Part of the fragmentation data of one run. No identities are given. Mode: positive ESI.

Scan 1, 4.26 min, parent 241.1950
MZ	I
79.0537	11
81.0688	17
81.0729	14
83.0856	43
97.1030	13
98.0967	10
100.1120	100
101.1162	11
101.1217	11
107.0838	36
108.0929	10
124.1111	32
125.0926	12
142.1126	12
142.1211	69
142.1321	17
142.9060	11
158.0760	13
169.1059	14
195.1049	17
209.1295	11
212.1152	13
223.1463	11
223.8609	17
224.1420	45
224.1597	34
224.1976	11
226.1296	14

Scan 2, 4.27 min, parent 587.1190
MZ	I
114.0986	4
167.0210	4
249.1635	12
281.0005	5
283.1234	4
293.0210	7
293.0446	16
317.0829	100
317.0980	29
318.0921	9
319.0907	4
323.0670	5
335.0656	4
335.0734	8
338.1080	8
364.0862	4
369.0061	4
384.0035	8
386.0024	6
391.1844	5
422.1089	6
433.1691	4
437.0909	8
450.3063	6
514.0722	4
534.4019	4
543.7801	4
569.2941	4

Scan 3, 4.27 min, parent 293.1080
MZ	I
81.0668	4
91.0510	7
93.0157	5
108.0535	12
111.0555	100
115.0615	6
120.0825	8
123.0542	5
136.1156	4
139.0153	24
145.0207	7
159.0423	5
164.9914	7
167.0163	13
168.0839	7
189.0507	8
193.1357	33
207.0941	7
211.0046	25
211.0656	9
211.1403	13
212.0151	9
229.0938	8
234.1497	16
234.1634	12
252.0299	6
265.1035	13
276.1683	7

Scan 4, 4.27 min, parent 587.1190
MZ	I
99.0481	5
241.1333	4
260.1478	3
267.1009	3
293.0431	33
317.0865	100
318.0862	9
319.0161	3
346.0438	3
363.0700	4
365.2215	3
400.9132	4
425.9440	3
428.2212	5
430.3293	5
433.2658	3
433.6617	5
455.0443	3
455.0987	7
456.0395	3
456.3301	3
483.0742	3
488.2184	3
492.3237	3
506.0311	3
550.8334	7
551.1793	3
570.2000	3

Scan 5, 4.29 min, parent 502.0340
MZ	I
105.0333	10
112.0841	9
149.0213	25
149.0282	19
184.1414	6
223.9949	11
226.0066	8
242.0016	11
251.9823	12
266.0871	6
269.9971	14
277.1003	7
279.9837	14
295.9776	11
296.1485	6
296.9763	9
313.9863	17
323.9697	25
323.9851	9
324.9893	8
340.0859	5
341.9845	40
385.9712	100
385.9845	45
386.9722	20
386.9870	13
387.0029	6
415.0617	13

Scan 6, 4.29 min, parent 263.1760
MZ	I
83.0597	17
91.0588	4
93.9892	4
98.9750	5
107.0475	5
115.0591	5
121.0278	33
132.9953	4
135.0956	6
136.0377	5
139.0811	5
144.0873	7
146.0986	8
147.0842	5
149.0238	100
149.0319	27
154.0564	4
160.9926	4
165.0501	4
172.0735	5
172.1819	10
180.0916	5
181.0962	21
181.1061	9
181.1383	31
189.0371	6
209.0483	14
246.0556	7

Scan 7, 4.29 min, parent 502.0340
MZ	I
104.0280	6
149.0263	25
167.0735	3
177.1110	3
204.9928	4
210.1204	5
219.9476	3
223.9890	4
241.9985	4
251.9896	7
251.9999	3
269.9990	7
279.9863	11
280.9762	3
295.9683	7
295.9782	8
298.9960	5
313.9837	7
323.9762	14
324.9780	4
341.9814	16
341.9922	8
342.9901	3
357.0201	5
358.0207	4
385.9751	100
386.9800	15
470.1219	4

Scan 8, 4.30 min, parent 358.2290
MZ	I
81.0724	2
84.0423	1
121.0987	1
121.1053	2
123.1218	1
131.0862	1
138.1276	5
148.1145	1
149.0246	3
149.0972	2
166.1231	41
167.1041	1
167.1204	3
167.1311	2
184.1334	100
185.1367	6
196.1347	1
207.0662	1
240.1606	3
258.1719	13
259.1770	1
276.1790	7
276.1933	2
277.1853	2

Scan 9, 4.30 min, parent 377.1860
MZ	I
149.0236	86
150.0270	14
167.0339	8
167.9934	7
176.9990	4
199.1454	4
204.9803	100
205.9872	20
207.0613	12
207.0687	26
208.0639	7
208.9741	5
255.0700	7
275.1297	4
352.9942	15
353.0109	7
353.9982	11
377.1827	5

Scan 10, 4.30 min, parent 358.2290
MZ	I
81.0725	2
93.0715	1
121.0984	1
121.1071	2
138.1276	3
139.1153	1
148.1115	2
149.0214	2
149.0981	1
166.1228	39
167.1059	3
167.1280	2
184.1332	100
185.1359	5
185.1483	2
207.0643	2
240.1610	3
258.1705	11
259.1699	1
276.1812	6

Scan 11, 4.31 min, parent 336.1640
MZ	I
70.0643	2
83.0841	2
112.1117	100
112.1193	34
113.1141	3
137.0815	2
149.0242	3
157.1004	2
173.0937	2
174.0640	3
189.0138	2
191.0039	2
204.1021	4
216.0672	6
218.0057	3
219.0014	3
219.1512	3
230.1652	3
236.9971	8
237.0681	3
237.1637	3
255.1724	10
277.0341	2
282.2000	3
318.1819	14
318.1993	9
319.1902	8
320.1855	3

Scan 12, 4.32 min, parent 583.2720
MZ	I
543.1283	100

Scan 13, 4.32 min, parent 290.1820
MZ	I
53.0306	2
81.0465	15
98.0672	2
98.0757	3
109.0478	3
111.0571	2
126.0757	2
130.0811	2
131.0533	2
135.0833	2
145.1116	2
146.0476	2
163.1239	100
164.1228	3
164.1380	2
165.0139	3
172.0767	2
180.1600	3
191.1192	4
208.1471	22
209.0451	2
209.1296	5
209.1438	3
217.1582	2
245.1164	2
254.1590	2
272.2058	2
290.1790	2

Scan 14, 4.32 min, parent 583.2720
MZ	I
322.0630	100

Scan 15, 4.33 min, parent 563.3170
MZ	I
89.0594	33
89.0664	13
117.0950	2
131.0740	3
133.0861	100
134.0858	4
175.0964	3
177.1091	24
177.1182	25
179.1335	2
221.1385	6
245.1264	2
265.1589	5
267.1302	3
271.0657	2
285.1200	3
285.1349	3
301.0966	20
301.1079	11
302.0991	2
308.1281	3
309.1969	3
371.2270	4
397.2442	3
459.2760	5
503.3083	17
504.3124	6
547.3253	7

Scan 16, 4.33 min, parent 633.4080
MZ	I
177.0572	36
195.1424	42
279.0499	38
291.1015	40
321.1927	47
395.1215	42
399.1895	38
408.9504	47
424.4853	38
437.6878	78
440.7053	100
444.4351	38
494.0992	42
507.3157	84
509.1607	82
521.6976	49
545.0861	67
545.3370	82
546.1130	44
554.5905	67
570.3291	38
581.7470	44
590.2332	53
604.3782	45
611.8773	51
616.2749	44
628.2391	42
628.3714	44

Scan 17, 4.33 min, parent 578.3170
MZ	I
87.0434	8
89.0558	9
89.0605	23
89.0664	7
103.0397	65
104.0441	9
131.0725	6
133.0868	100
147.0661	33
163.1115	27
177.1067	18
177.1234	22
191.0949	20
207.1223	8
219.1341	15
236.1376	14
240.0637	6
271.0571	29
301.1165	7
327.2025	7
335.1699	12
343.0259	7
417.1060	9
417.6670	7
460.2760	5
482.2727	7
543.2935	6
561.3264	8

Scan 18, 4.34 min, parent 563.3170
MZ	I
87.0423	1
87.0479	2
89.0608	43
117.0914	2
131.0674	5
133.0866	100
175.1070	4
177.1128	35
221.1407	7
265.1643	5
271.0602	3
285.1306	2
301.0966	7
301.1131	1
309.1891	2
327.2069	5
343.1089	2
353.2196	2
371.2254	2
397.2459	1
428.0137	2
443.0770	1
459.2740	2
503.3027	2
504.3283	2
505.2977	2
546.3045	2
547.3326	12

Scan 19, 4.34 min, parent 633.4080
MZ	I
171.1115	39
174.0355	28
193.0289	26
247.0533	24
258.1087	29
276.9012	26
291.0577	31
300.1980	100
366.0959	27
375.2437	35
376.1470	28
407.1097	27
409.9646	23
454.2219	81
457.0768	26
459.2262	32
472.2369	27
494.1524	24
502.5226	29
518.0317	30
529.1054	33
534.2021	33
545.0007	26
590.4166	30
591.2446	28
598.3168	25
612.7779	29
616.2413	70

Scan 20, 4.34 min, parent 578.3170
MZ	I
87.0479	20
89.0560	8
89.0625	25
103.0364	30
103.0429	74
131.0684	7
133.0879	100
147.0633	15
147.0708	7
175.0944	6
177.1100	25
177.1203	7
178.1218	10
191.1016	17
209.0791	8
221.1393	6
235.1192	14
271.0542	9
271.0700	7
286.1131	6
332.1453	13
379.2671	6
396.2233	6
434.7662	6
533.1094	6
535.3134	6
543.2716	6
561.2978	6

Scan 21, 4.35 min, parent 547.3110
MZ	I
89.0590	62
89.0640	26
99.0526	4
112.1159	3
131.0774	6
133.0874	100
149.0243	2
175.0921	5
177.1144	27
178.1130	2
178.1239	3
189.9934	2
198.9377	2
327.1210	4
328.2081	2
333.0442	2
385.9629	6
385.9807	5
386.9861	2
391.1576	3
399.0008	4
426.3706	2
438.1515	2
487.1688	2
514.7699	2
519.8345	2
520.3621	2
547.3156	3

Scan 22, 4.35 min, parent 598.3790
MZ	I
209.1605	28
228.1607	52
234.0957	32
241.1547	54
266.1143	28
308.0190	32
310.1580	32
311.1831	69
337.2091	28
340.2584	39
341.2464	100
342.2478	44
358.2744	62
358.2865	50
422.8938	30
426.0681	38
453.3492	38
454.3313	94
467.3191	29
527.2430	41
541.7884	35
545.3836	45
563.3801	48
580.3802	59
580.4083	92
581.2552	38
581.3873	67
582.3930	28

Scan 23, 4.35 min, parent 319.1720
MZ	I
79.0559	16
95.0610	19
137.0351	47
139.0469	15
139.0549	18
149.0220	23
149.0340	17
149.0408	23
155.0453	37
165.0212	16
175.9565	27
193.0152	62
205.1021	14
219.1180	13
219.9547	16
222.0442	13
236.9995	94
237.1146	35
237.1253	100
237.1363	18
237.9572	32
238.0021	29
238.1203	16
238.1434	15
259.0754	16
274.1494	14
279.1212	14
319.1725	22

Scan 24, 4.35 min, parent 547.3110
MZ	I
87.0401	3
87.0499	3
87.0981	2
89.0606	72
90.0644	2
90.0709	3
117.0925	2
133.0874	100
134.0886	5
143.0758	2
161.1222	2
175.0946	3
177.1157	13
221.1289	2
221.1384	2
260.2084	2
295.9928	2
311.1985	2
385.9755	6
386.9849	2
397.1582	2
404.7427	2
454.2242	2
466.2345	2
493.8611	2
513.1343	2
521.3306	3
529.1360	3

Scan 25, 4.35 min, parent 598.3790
MZ	I
114.0951	20
130.0465	19
228.1548	26
266.2293	15
269.0855	18
273.1089	26
309.2595	15
311.1838	57
318.1150	19
333.1245	25
341.2368	15
357.2820	18
357.2956	41
358.2609	17
436.3187	49
438.0884	16
453.3646	19
454.3214	34
454.3486	46
468.3078	21
501.1132	15
506.2132	15
511.4670	23
520.0918	25
580.4153	100
581.3757	20
581.4028	58
598.3821	30

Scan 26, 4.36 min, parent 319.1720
MZ	I
121.0296	10
137.0331	14
139.0624	9
143.1172	6
147.9707	6
149.0284	14
155.0444	15
167.1304	6
175.9557	25
178.1236	8
179.1110	11
179.1177	7
179.1285	7
181.1316	9
193.0065	36
197.0982	9
204.0946	6
219.9489	17
221.0415	9
237.0002	100
237.0962	11
237.1268	70
238.0043	11
238.1484	8
280.1010	10
284.1593	8
301.1956	9
319.1687	17

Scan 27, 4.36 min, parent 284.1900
MZ	I
69.0469	4
79.0541	3
81.0695	4
83.0895	3
84.0459	2
93.0731	5
93.0790	2
107.0816	2
121.1016	7
122.1023	3
125.0946	2
131.0862	7
138.1293	18
148.1105	5
149.0234	3
149.0960	5
160.9976	3
166.1234	77
167.1014	2
167.1158	3
167.1287	6
184.1337	100
185.1384	7
202.0843	6
202.1436	4
203.0782	6
204.9813	15
224.1119	6

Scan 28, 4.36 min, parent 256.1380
MZ	I
157.0892	5
171.1075	3
175.0893	5
184.1118	21
184.1207	7
185.1143	2
196.1138	1
198.1283	60
199.1355	100
200.1389	7
200.1502	1
226.1222	1
238.1561	2

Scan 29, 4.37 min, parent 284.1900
MZ	I
79.0568	2
81.0691	3
83.0851	2
91.0542	2
93.0704	6
93.0757	2
95.0864	2
107.0857	3
120.0816	2
121.1022	6
123.1177	1
125.0952	3
131.0865	5
138.1276	14
139.1148	2
148.1121	6
149.0983	4
166.1229	72
167.1063	3
167.1140	2
167.1253	6
184.1345	100
185.1366	5
202.1422	3
202.1513	1
203.0805	5
204.9835	7
224.1063	2

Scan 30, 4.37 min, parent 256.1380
MZ	I
157.0881	2
171.1037	2
175.0883	4
184.1087	10
184.1184	6
185.1191	2
198.1284	58
199.1355	100
200.1381	10
228.1425	1

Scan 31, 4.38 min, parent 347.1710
MZ	I
79.0560	8
104.0254	8
105.0359	11
134.0522	7
134.0634	9
147.9574	15
149.0188	17
149.0251	59
149.0336	27
160.1181	9
164.1044	7
165.9769	7
173.0928	9
181.0759	12
188.9951	9
189.0075	12
193.9688	63
193.9769	15
204.9815	45
206.1229	10
219.1111	27
265.1204	100
265.9514	27
266.1291	14
294.0229	8
307.1573	12
329.1910	12
330.2060	53

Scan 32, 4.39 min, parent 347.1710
MZ	I
131.9698	11
149.0233	56
149.9739	11
149.9846	13
160.9876	13
160.9942	9
166.0568	12
167.0271	12
193.9623	16
193.9686	44
204.9838	23
219.1115	32
219.1252	58
223.1506	14
227.0829	12
237.0866	13
261.0093	16
265.1168	100
265.1400	14
265.9491	16
267.1232	11
270.0552	11
306.1359	15
307.1172	17
312.2588	10
317.9846	11
330.2064	82
330.2237	13

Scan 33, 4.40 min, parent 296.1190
MZ	I
83.0867	8
112.1162	9
125.0581	15
125.0641	6
135.1195	6
139.0105	5
149.0174	6
153.0294	11
155.0119	8
168.0813	5
169.0529	11
188.1286	7
191.0500	6
191.0901	7
192.1000	32
196.0766	11
196.0854	16
197.0420	100
197.0537	37
197.0896	13
198.0474	13
211.1348	6
214.0746	8
214.0842	38
215.0942	9
220.0948	6
237.0027	7
260.1646	10

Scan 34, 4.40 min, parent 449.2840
MZ	I
391.1967	100

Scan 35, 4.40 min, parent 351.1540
MZ	I
99.0567	17
107.0539	26
116.0725	25
135.0928	17
142.0650	15
149.0278	34
167.0228	17
177.1085	25
184.1390	24
193.0759	19
202.1060	23
204.1397	20
204.9814	39
249.1468	16
265.0511	24
269.1644	30
269.1718	16
291.1526	23
292.1546	20
293.0978	21
294.1378	21
307.1600	37
311.1807	100
311.1982	39
313.7344	43
315.1568	18
333.1803	52
334.1776	28

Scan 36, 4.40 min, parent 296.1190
MZ	I
91.0634	9
98.0638	5
98.0998	7
99.0420	5
110.0977	5
112.0828	5
112.1109	4
112.1157	6
114.0917	7
120.0792	6
136.0729	5
139.0487	6
151.1148	7
153.0239	12
169.0556	5
170.9292	5
192.0989	9
195.0636	6
196.0798	7
196.0882	7
197.0422	100
197.0816	8
198.0946	4
207.0763	5
209.0488	23
213.0792	4
214.0888	46
236.1114	6

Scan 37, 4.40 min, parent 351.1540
MZ	I
79.0557	16
112.1106	10
144.0975	10
149.0210	16
171.1148	10
178.1365	20
195.0685	17
214.9520	9
215.1490	10
219.0841	11
247.0902	9
269.1484	11
288.1215	10
288.2095	11
290.2203	10
291.1494	10
292.1540	11
293.1303	10
293.1418	26
293.1743	10
299.1816	9
307.1550	17
311.1859	100
315.2064	11
315.2195	10
316.1368	10
333.1811	19
351.1519	14

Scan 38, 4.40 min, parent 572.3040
MZ	I
100.1170	22
114.0927	100
141.1071	41
163.0764	28
178.0714	27
205.8489	22
207.0674	40
242.1180	27
285.0837	34
297.0924	25
305.1819	24
320.1732	48
354.2407	23
385.0347	24
413.1849	23
451.1174	24
457.0929	25
472.3153	37
481.6976	23
501.7549	27
518.3427	63
526.2781	28
528.1800	44
536.3368	31
537.2509	24
546.3038	29
554.1873	24
554.3286	25

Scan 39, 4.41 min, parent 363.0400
MZ	I
91.0570	45
93.0752	65
111.0065	85
114.0930	65
149.0248	80
149.0332	41
149.0675	39
159.0957	39
171.0051	100
182.1591	39
186.9736	51
190.1220	42
201.0846	41
225.0950	51
233.0721	39
240.1489	51
246.1065	47
247.0568	52
265.1521	55
265.1674	39
280.1633	48
281.1551	53
282.1702	81
283.1622	85
292.2119	46
315.0493	39
322.1280	51
345.1781	51

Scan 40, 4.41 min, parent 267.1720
MZ	I
55.0543	3
85.0392	27
85.0452	8
85.0519	10
103.0500	92
104.0488	4
108.0860	9
131.0815	5
136.0617	4
140.1082	8
153.0253	11
157.0419	3
165.0733	3
167.1152	11
168.0866	4
168.1025	4
176.1005	4
185.1234	37
185.1318	100
186.0901	5
186.1299	8
207.0563	3
224.0506	5
225.0812	4
225.1216	3
250.1647	6
252.0531	9
267.1705	6

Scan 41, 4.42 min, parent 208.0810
MZ	I
84.9601	100
122.0316	3
149.0222	4
150.0306	3
152.0620	17
153.0642	2
164.0732	3
165.0709	15
166.0764	10
180.0832	5
191.0782	8
192.0780	5
193.0898	57
194.0948	4
206.0976	6

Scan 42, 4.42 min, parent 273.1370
MZ	I
73.0368	22
83.0844	100
83.0893	56
87.0435	13
88.0428	40
95.0806	12
99.0128	20
100.1122	13
111.0401	16
111.0464	38
116.0326	26
116.0370	48
121.0734	13
124.0774	12
126.0896	51
129.0602	31
131.1348	31
151.1166	22
157.0672	12
170.1148	39
170.1241	57
174.0770	15
183.0433	15
187.0680	14
187.0754	15
191.0353	13
191.0838	14
203.0938	12

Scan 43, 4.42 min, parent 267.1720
MZ	I
70.0632	5
70.0712	5
80.0581	4
83.0901	5
84.9590	8
85.0408	29
98.0595	4
103.0517	90
105.0802	5
119.0924	4
139.0065	9
139.1251	3
140.1027	6
140.1106	11
141.1173	4
153.0232	9
153.0305	5
167.1254	7
171.1140	3
173.0345	4
185.0961	4
185.1294	100
185.9979	3
186.1267	4
193.1813	3
209.0494	6
224.0868	4
250.1741	3

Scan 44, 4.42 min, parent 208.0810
MZ	I
84.9596	100
84.9659	32
117.0717	4
121.0281	4
122.0315	7
132.0865	4
150.1017	4
151.1050	8
152.0627	14
165.0732	29
166.0847	3
167.0739	4
168.0793	5
191.0773	12
192.0797	7
192.0905	10
193.0880	56
194.0894	5
206.0993	10

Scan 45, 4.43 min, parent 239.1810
MZ	I
53.0411	1
55.0535	3
75.0528	3
75.0593	4
78.0201	1
81.0736	4
83.0849	22
83.0924	9
84.0883	1
100.1137	73
101.0607	2
101.1206	5
109.9804	3
110.0972	2
112.1129	100
113.1155	6
116.0483	4
116.1120	2
122.0555	1
140.1039	2
157.0508	1
157.0614	1
157.1352	77
158.1390	5
167.0690	1
168.1002	1
222.1276	5
224.0969	1

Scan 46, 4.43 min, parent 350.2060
MZ	I
161.1301	14
179.1164	9
185.1024	15
207.1247	25
225.1012	19
227.0556	15
227.0641	14
244.1720	24
268.1588	11
268.1746	13
270.1862	11
286.2175	100
287.2209	18
290.1562	10
290.1680	26
290.1810	14
291.2007	15
293.1388	31
304.2288	12
305.0614	9
307.1496	16
311.1902	9
314.2171	31
332.2263	17
333.1663	30
333.1833	18
335.0799	10
336.1299	12

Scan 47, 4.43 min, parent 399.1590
MZ	I
81.0702	3
89.0620	8
89.0677	2
133.0842	4
133.0930	4
143.1005	3
143.1132	3
146.0687	2
154.0924	3
183.1631	2
193.0706	46
193.0804	13
194.0733	5
211.0840	100
212.0862	21
212.0978	5
213.0791	2
271.9852	2
276.9829	3
279.1291	3
319.1803	3
320.2593	3
335.1742	4
363.1716	3
381.1755	54
382.1801	22
382.2061	3
383.1750	3

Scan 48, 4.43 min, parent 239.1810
MZ	I
55.0571	3
67.0621	1
75.0518	3
75.0573	5
83.0867	19
83.0946	4
91.0548	1
100.1131	73
112.1119	100
113.1077	1
113.1154	3
113.1218	1
122.0226	1
127.9928	1
141.9691	1
157.0526	3
157.1348	74
158.1285	1
158.1383	6
180.0914	2

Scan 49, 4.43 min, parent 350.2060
MZ	I
93.0720	16
114.0934	17
123.0427	17
123.1189	14
135.0358	14
149.0256	22
159.0926	16
159.1087	15
198.1062	14
209.0536	19
217.0886	26
225.1010	18
231.1719	21
243.1986	23
244.1723	42
250.1570	14
263.1335	29
268.1418	15
268.1726	18
272.1672	16
286.2164	100
290.1863	16
293.1359	19
307.1495	41
332.2249	28
333.1708	75
336.1447	17
350.2022	14

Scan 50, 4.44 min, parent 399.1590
MZ	I
87.9997	3
89.0582	13
89.0636	13
101.0665	3
114.0866	4
133.0855	5
133.0941	6
143.1067	5
149.1011	4
193.0720	70
194.0666	5
194.0734	11
201.0977	8
211.0834	100
212.0835	7
219.0979	5
229.0886	4
265.1078	3
276.9798	20
291.7021	5
299.1407	4
314.2263	4
363.1665	5
364.2261	4
381.1760	56
382.1718	7
382.1945	5
399.1623	10

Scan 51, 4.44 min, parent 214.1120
MZ	I
55.0544	6
74.0179	5
83.0817	4
83.0871	17
86.0613	100
93.0350	9
96.0430	7
96.0484	4
98.0367	2
114.0544	48
114.0912	3
114.1024	4
115.0546	3
115.0617	3
116.0503	2
121.0291	66
124.0800	2
124.0891	2
133.0756	7
141.0662	3
159.0740	2
167.0781	2
168.0482	2
168.1387	24
169.0836	3
171.1024	4
186.0928	3
199.0927	4

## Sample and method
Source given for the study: cover crops
Preparation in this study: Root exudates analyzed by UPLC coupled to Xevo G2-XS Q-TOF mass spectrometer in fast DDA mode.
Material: root exudate
Dataset: CoverCrop RootExudates LCMS/MS DDA
Keywords: cover crops
MassIVE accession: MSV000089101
